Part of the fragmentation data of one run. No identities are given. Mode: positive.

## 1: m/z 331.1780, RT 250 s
>70% | 197.920; 197.931; 204.945; 250.826
30-70% | 146.006; 172.856; 190.867; 199.886; 201.888; 206.874; 208.991; 217.959; 221.045; 230.878; 230.904; 242.958; 270.968; 293.130; 293.856
10-30% | 128.918; 155.982; 160.863; 172.872; 187.052; 193.867; 210.918; 224.860; 233.105; 246.944; 253.829; 268.937; 274.992; 289.092; 289.106; 291.037; 293.970

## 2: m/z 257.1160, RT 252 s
>70% | 133.001
10-30% | 119.937; 136.020; 152.944; 156.014; 156.917; 160.910; 172.866; 175.087; 175.865; 176.886; 178.924; 197.033; 198.922; 199.061; 200.909; 215.052; 215.083; 215.950; 233.909; 246.805

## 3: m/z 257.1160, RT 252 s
>70% | 133.000
10-30% | 95.008; 153.047; 160.898; 160.915; 169.038; 174.974; 177.921; 177.940; 178.923; 182.076; 186.964; 188.898; 210.898; 215.082; 219.054; 219.078; 219.956; 220.065
<10% | 108.979; 109.964; 113.959; 139.965; 144.915; 159.937; 173.963; 174.932; 175.097; 183.022; 193.138; 214.214; 220.047

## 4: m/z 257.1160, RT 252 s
>70% | 133.003
10-30% | 132.993; 137.965; 156.915; 160.911; 170.955; 172.040; 188.170; 196.894; 219.059
<10% | 60.002; 86.009; 128.919; 155.027; 170.009; 174.970; 175.092; 176.925; 177.873; 178.962; 188.906; 195.917; 197.080; 197.866; 199.014; 199.027; 199.144; 200.913; 201.939; 215.091; 217.024; 217.952; 218.905; 219.952; 228.774; 241.062

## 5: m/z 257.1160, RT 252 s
>70% | 133.002
10-30% | 93.010; 175.089; 176.948; 195.873; 197.044; 238.888
<10% | 83.086; 115.944; 127.029; 134.966; 135.038; 137.964; 143.960; 146.915; 148.923; 152.943; 153.945; 154.054; 155.866; 160.919; 170.022; 173.064; 175.102; 176.961; 186.909; 194.939; 196.981; 215.083; 216.087; 217.026; 217.110; 219.055; 219.925; 234.872; 241.061

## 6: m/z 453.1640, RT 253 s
>70% | 413.270
30-70% | 155.070; 237.079
10-30% | 193.048; 211.074; 258.076; 319.037; 344.102; 350.930; 370.974; 388.117; 412.170; 413.248; 413.381; 414.272
<10% | 111.040; 141.915; 200.199; 238.076; 259.107; 281.099; 281.123; 299.866; 306.373; 330.798; 334.877; 337.195; 364.842; 380.207; 395.889; 398.331; 401.997; 414.251; 414.297; 430.181; 435.064

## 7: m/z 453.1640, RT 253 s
>70% | 413.267
30-70% | 155.069; 193.050; 409.148
10-30% | 136.951; 237.074; 307.761; 308.954; 370.006; 410.145; 414.267; 435.141
<10% | 99.046; 150.025; 156.072; 203.989; 209.903; 238.948; 301.125; 310.960; 318.945; 322.890; 326.873; 347.028; 348.883; 349.855; 353.904; 365.141; 365.894; 371.006; 371.934; 377.976; 385.795; 393.880; 397.046; 397.236

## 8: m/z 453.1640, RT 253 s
>70% | 413.264
30-70% | 155.065; 155.073; 409.147; 414.272
10-30% | 144.966; 149.022; 156.068; 193.049; 237.073; 255.097; 275.071; 278.855; 281.107; 282.100; 300.179; 304.341; 311.854; 336.776; 341.366; 354.779; 365.885; 368.268; 379.365; 412.954; 415.814; 416.211
<10% | 141.000; 166.971; 189.018; 196.065; 267.098; 275.932; 322.823; 370.990; 415.980

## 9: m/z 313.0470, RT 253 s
>70% | 267.075
30-70% | 233.903; 245.107; 246.900; 267.092
10-30% | 102.092; 111.004; 144.831; 155.858; 161.918; 172.859; 184.903; 188.903; 189.040; 190.007; 196.981; 198.049; 211.857; 225.878; 226.870; 226.945; 231.960; 233.023; 234.914; 236.047; 242.060; 246.103; 247.931; 252.961; 271.145; 274.980; 289.043; 296.005

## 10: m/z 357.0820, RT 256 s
>70% | 311.109
10-30% | 285.105; 289.126; 312.116
<10% | 177.048; 205.899; 213.080; 230.887; 277.819; 285.087; 312.096; 312.170; 313.120; 338.242; 340.247

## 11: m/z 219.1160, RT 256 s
>70% | 203.143
30-70% | 96.960; 137.991
10-30% | 95.975; 121.100; 127.003; 137.983; 139.925; 160.002; 178.012; 201.049; 204.150
<10% | 97.962; 132.093; 135.926; 137.037; 138.964; 140.962; 147.058; 161.103; 162.109; 179.997

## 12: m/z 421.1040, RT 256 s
>70% | 349.094
30-70% | 155.068; 359.233; 375.120; 380.134
10-30% | 175.151; 197.096; 251.843; 261.843; 277.912; 289.904; 300.312; 301.815; 302.214; 303.973; 305.112; 307.348; 316.039; 322.964; 329.037; 338.375; 341.226; 341.363; 347.126; 350.103; 364.879; 374.067; 375.108; 376.121; 378.015; 379.009; 382.206; 382.257; 382.990; 384.255; 384.276

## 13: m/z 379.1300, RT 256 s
>70% | 340.242
30-70% | 155.070; 281.206; 299.181; 300.179; 304.227; 339.065; 340.962; 341.229
10-30% | 164.874; 181.106; 209.113; 228.840; 228.993; 239.895; 251.966; 277.341; 280.187; 283.852; 291.972; 292.926; 297.198; 300.892; 304.979; 313.807; 321.054; 321.116; 322.062; 322.879; 322.926; 335.126; 337.104; 340.199; 341.007; 341.207; 344.950

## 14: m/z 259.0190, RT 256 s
>70% | 133.002
10-30% | 132.941; 135.000; 139.033; 155.072; 169.095; 178.920; 193.098; 198.946; 219.057
<10% | 87.002; 104.967; 119.080; 128.930; 143.011; 145.041; 150.976; 152.969; 155.086; 160.914; 176.091; 176.964; 178.872; 178.963; 188.901; 197.976; 199.014; 201.047; 204.942; 215.085; 216.152; 216.973; 219.987; 241.052; 241.069; 242.931

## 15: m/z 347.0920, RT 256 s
>70% | 175.055; 203.878; 237.092; 256.984; 269.749
30-70% | 100.935; 113.868; 124.048; 131.031; 131.878; 149.037; 169.044; 172.865; 188.899; 197.042; 201.908; 201.917; 204.945; 219.856; 221.855; 222.869; 226.882; 228.845; 228.912; 240.880; 246.956; 261.100; 267.102; 267.116; 303.056; 306.125; 307.048; 310.148; 328.243; 332.221
10-30% | 287.984

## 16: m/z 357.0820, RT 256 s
>70% | 311.102; 311.116
10-30% | 300.859; 312.116
<10% | 97.973; 114.948; 142.158; 165.130; 171.009; 179.892; 210.035; 212.871; 212.955; 230.877; 241.055; 255.870; 256.870; 261.850; 274.939; 275.840; 275.877; 276.922; 278.796; 285.092; 289.128; 298.899; 301.863; 302.034; 315.048; 316.275; 317.119; 317.992; 320.095; 324.218; 326.953; 340.248

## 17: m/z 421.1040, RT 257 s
>70% | 349.100
30-70% | 205.915; 291.196; 305.112; 306.809; 308.865; 313.229; 322.861; 335.203; 347.936; 365.884; 381.218
10-30% | 235.921; 272.879; 279.793; 288.068; 296.103; 298.835; 305.359; 317.822; 321.307; 323.783; 333.072; 333.102; 334.019; 334.830; 335.921; 354.944; 363.892; 364.233; 367.355; 378.998; 379.020; 380.226; 383.953; 384.247

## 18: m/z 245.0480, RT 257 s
>70% | 188.905
30-70% | 144.918; 206.007
10-30% | 127.082; 161.913; 162.019; 205.997; 206.922
<10% | 84.964; 120.957; 130.975; 133.910; 135.119; 143.856; 143.909; 144.867; 155.069; 157.998; 162.952; 163.018; 166.923; 169.041; 184.778; 185.039; 186.910; 188.963; 189.044; 192.069; 201.043; 204.965; 205.902; 206.906; 207.124; 207.992; 215.090; 231.178

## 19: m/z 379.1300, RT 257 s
>70% | 340.237
30-70% | 277.885; 302.826; 321.061; 339.078; 340.200
10-30% | 227.089; 244.893; 251.978; 254.866; 255.053; 265.987; 266.097; 266.943; 269.051; 281.203; 295.139; 297.158; 298.877; 299.178; 299.215; 308.941; 318.929; 320.846; 323.174; 323.214; 334.052; 335.176; 336.899; 337.145; 339.020; 340.181; 341.088; 341.198; 352.268; 358.245

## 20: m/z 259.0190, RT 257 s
>70% | 133.001
30-70% | 219.055
10-30% | 87.001; 134.921; 134.998; 148.965; 160.906; 176.931; 179.075; 200.913; 203.047; 219.952
<10% | 100.020; 134.004; 139.963; 153.050; 157.042; 169.052; 175.020; 176.995; 178.930; 180.921; 185.081; 189.093; 193.933; 196.972; 198.052; 199.020; 202.968; 204.955; 216.901; 218.030; 220.059; 221.080; 222.958; 241.092

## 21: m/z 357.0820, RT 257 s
>70% | 311.107
30-70% | 289.121
10-30% | 156.890; 255.860; 256.873; 265.892; 268.967; 273.023; 312.109; 315.121; 340.240; 341.052; 342.007
<10% | 99.078; 151.117; 155.061; 191.014; 202.894; 230.054; 230.892; 239.932; 247.883; 252.097; 254.905; 275.863; 277.786; 277.981; 278.834; 281.019; 285.095; 298.163; 313.120; 317.911; 327.153; 339.251; 341.013

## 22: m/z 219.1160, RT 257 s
>70% | 96.961
30-70% | 137.987; 178.009; 203.143
10-30% | 95.972; 135.927; 175.050; 201.043; 204.147
<10% | 78.042; 88.022; 88.968; 92.050; 94.902; 98.933; 100.954; 118.972; 120.950; 136.981; 137.921; 138.961; 139.962; 140.955; 141.013; 141.933; 151.030; 159.018; 160.004; 174.080; 178.063; 181.001; 181.044; 182.000; 183.931; 188.116; 201.034

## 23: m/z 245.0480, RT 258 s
>70% | 188.905
30-70% | 206.001; 206.917
10-30% | 144.918; 207.202
<10% | 73.028; 100.931; 133.921; 141.956; 143.923; 144.942; 156.968; 157.077; 161.918; 162.006; 163.149; 165.040; 167.016; 178.902; 179.926; 184.055; 184.904; 184.971; 185.910; 187.914; 189.031; 189.906; 203.958; 204.917; 205.012; 205.027; 206.014; 206.072; 206.931; 207.034; 230.117

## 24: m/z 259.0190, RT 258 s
>70% | 133.001
10-30% | 217.939
<10% | 83.048; 102.996; 131.117; 134.002; 134.996; 135.113; 155.073; 158.908; 160.911; 173.025; 177.029; 177.946; 178.921; 178.963; 179.901; 183.990; 186.908; 188.900; 188.917; 197.036; 198.895; 201.924; 204.970; 217.032; 219.054; 219.924; 219.946; 219.991; 220.062; 220.950; 222.178; 224.083; 229.962; 238.074

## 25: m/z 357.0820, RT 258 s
>70% | 311.109
30-70% | 258.881
10-30% | 178.973; 200.895; 231.978; 232.909; 235.870; 244.008; 274.884; 277.068; 279.092; 285.096; 305.113; 312.118
<10% | 193.049; 245.112; 253.945; 264.895; 268.992; 275.936; 289.137; 292.927; 296.996; 297.947; 299.022; 311.132; 313.951; 316.915; 318.018; 318.925; 318.964; 323.217; 327.971; 329.023; 340.251

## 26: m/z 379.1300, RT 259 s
>70% | 340.206; 340.247
30-70% | 213.104; 254.868; 299.164; 321.061; 341.016
10-30% | 83.087; 127.033; 175.876; 178.023; 205.033; 229.060; 241.964; 253.172; 255.071; 263.088; 269.985; 271.188; 287.170; 288.912; 297.198; 298.802; 299.185; 309.900; 320.920; 321.878; 333.168; 335.163; 337.112; 337.176; 338.193; 339.069; 341.199; 341.242; 360.131

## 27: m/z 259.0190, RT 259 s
>70% | 133.002
10-30% | 132.938; 137.967; 219.060
<10% | 60.002; 60.987; 104.968; 115.991; 128.966; 131.032; 131.943; 134.001; 153.043; 157.924; 160.912; 171.059; 176.931; 178.921; 186.917; 197.125; 200.904; 201.937; 213.147; 215.078; 217.024; 218.909; 218.950; 219.996; 220.048; 221.062; 229.077; 232.107; 241.064; 241.192; 242.136; 244.068

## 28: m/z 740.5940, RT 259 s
>70% | 599.500
30-70% | 600.508
10-30% | 601.517
<10% | 81.073; 135.116; 165.154; 246.218; 259.212; 306.277; 389.719; 433.459; 436.456; 476.388; 478.291; 488.059; 496.879; 497.258; 506.780; 528.383; 532.881; 550.172; 583.306; 583.710; 595.087; 599.558; 602.479; 602.511; 602.530; 607.733; 607.866; 622.739; 626.057; 641.686; 650.180; 679.209; 716.971

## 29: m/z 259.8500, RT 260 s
>70% | 132.999; 204.948
30-70% | 215.090
10-30% | 130.963; 160.913; 171.054; 171.063; 173.137; 178.920; 178.961; 196.926; 198.039; 218.007; 219.051; 222.958
<10% | 113.076; 133.996; 137.946; 150.054; 150.917; 153.043; 162.908; 173.048; 175.109; 178.904; 184.041; 185.075; 186.903; 187.045; 188.987; 191.028; 197.032; 214.839; 218.911; 222.046; 223.870

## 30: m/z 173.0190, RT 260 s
>70% | 130.968; 155.069
30-70% | 83.051; 88.986; 89.937; 94.960; 94.969; 111.040; 113.053; 116.110; 127.075; 131.008; 132.017
10-30% | 55.058; 69.064; 72.079; 72.935; 86.015; 102.014; 107.953; 111.048; 112.041; 112.049; 112.953; 112.962; 120.023; 120.082; 126.955; 133.044; 133.066; 133.927; 135.989; 136.000; 136.051; 138.124; 156.072

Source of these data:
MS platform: Xevo TQ MS
Run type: blank
Dataset: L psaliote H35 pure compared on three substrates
